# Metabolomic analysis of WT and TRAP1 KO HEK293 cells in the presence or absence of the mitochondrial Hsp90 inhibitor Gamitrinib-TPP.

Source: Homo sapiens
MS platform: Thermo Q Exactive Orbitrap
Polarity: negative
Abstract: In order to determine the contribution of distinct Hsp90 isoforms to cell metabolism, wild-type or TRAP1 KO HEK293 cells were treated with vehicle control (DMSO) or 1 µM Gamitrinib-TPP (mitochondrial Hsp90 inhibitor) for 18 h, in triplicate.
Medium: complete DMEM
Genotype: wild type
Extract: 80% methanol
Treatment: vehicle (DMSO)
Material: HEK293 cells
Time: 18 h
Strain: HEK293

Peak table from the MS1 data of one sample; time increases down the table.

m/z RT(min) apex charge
154.015 10.45 7.1e4 -
221.985 10.45 5.8e4 -
178.072 10.45 5.8e4 -
248.973 10.45 3.3e4 -
187.010 10.45 3.0e4 -
165.971 10.47 1.4e5 -
212.021 10.47 7.6e4 -
299.969 10.47 6.8e4 -
402.006 10.47 6.3e4 -
292.036 10.49 2.5e5 -
298.971 10.49 8.5e4 -
208.985 10.49 7.9e4 -
179.035 10.49 5.1e4 -
140.994 10.49 3.7e4 -
169.025 10.49 3.7e4 -
257.973 10.49 3.1e4 -
388.918 10.51 6.1e4 -
197.097 10.51 4.8e4 -
127.076 10.51 4.1e4 -
171.041 10.51 3.7e4 -
169.062 10.51 3.5e4 -
126.012 10.53 3.6e5 -
279.077 10.53 2.5e5 -
80.965 10.53 2.3e5 -
521.034 10.53 2.0e5 -
543.016 10.53 1.8e5 -
499.052 10.53 1.7e5 -
396.019 10.53 8.9e4 -
401.130 10.53 8.5e4 -
433.974 10.53 6.7e4 -
344.936 10.53 6.2e4 -
137.987 10.53 5.9e4 -
233.103 10.53 5.3e4 -
477.956 10.53 5.0e4 -
297.883 10.53 4.4e4 -
466.124 10.55 3.5e5 -
286.978 10.55 2.1e5 -
375.108 10.55 2.1e5 -
390.098 10.55 7.5e4 -
217.108 10.55 5.2e4 -
189.077 10.55 5.2e4 -
419.996 10.55 5.1e4 -
170.046 10.55 4.4e4 -
192.051 10.55 4.2e4 -
100.041 10.55 3.5e4 -
190.039 10.57 2.2e5 -
320.092 10.57 1.9e5 -
124.001 10.57 1.8e5 -
239.925 10.57 1.7e5 -
190.072 10.57 1.5e5 -
330.959 10.57 1.2e5 -
286.061 10.57 1.1e5 -
347.103 10.57 1.1e5 -
198.017 10.57 9.3e4 -
338.063 10.57 8.6e4 -
325.126 10.57 8.6e4 -
406.902 10.57 8.5e4 -
199.937 10.57 7.9e4 -
217.930 10.57 6.8e4 -
194.049 10.57 6.2e4 -
252.055 10.57 5.4e4 -
561.216 10.57 5.0e4 -
269.014 10.57 4.4e4 -
367.105 10.59 4.4e5 -
283.030 10.59 3.6e5 -
287.912 10.59 3.4e5 -
361.007 10.59 3.0e5 -
168.036 10.59 2.3e5 -
321.003 10.59 2.1e5 -
154.028 10.59 1.8e5 -
216.088 10.59 1.5e5 -
293.010 10.59 1.2e5 -
241.922 10.59 1.2e5 -
289.908 10.59 1.1e5 -
217.019 10.59 1.1e5 -
396.865 10.59 1.0e5 -
268.902 10.59 1.0e5 -
161.057 10.59 9.9e4 -
154.934 10.59 8.1e4 -
299.880 10.59 8.0e4 -
341.109 10.59 7.4e4 -
172.098 10.59 7.3e4 -
380.085 10.59 6.4e4 -
187.072 10.59 5.4e4 -
137.941 10.59 5.1e4 -
159.984 10.61 2.2e5 -
318.010 10.61 1.9e5 -
144.870 10.61 1.7e5 -
218.067 10.61 1.7e5 -
134.944 10.61 1.6e5 -
152.937 10.61 1.2e5 -
169.098 10.61 1.2e5 -
279.980 10.61 9.9e4 -
178.978 10.61 6.6e4 -
185.959 10.61 6.1e4 -
79.957 10.63 4.4e5 -
193.979 10.63 4.0e5 -
87.973 10.63 3.4e5 -
89.970 10.63 2.3e5 -
462.055 10.63 2.2e5 -
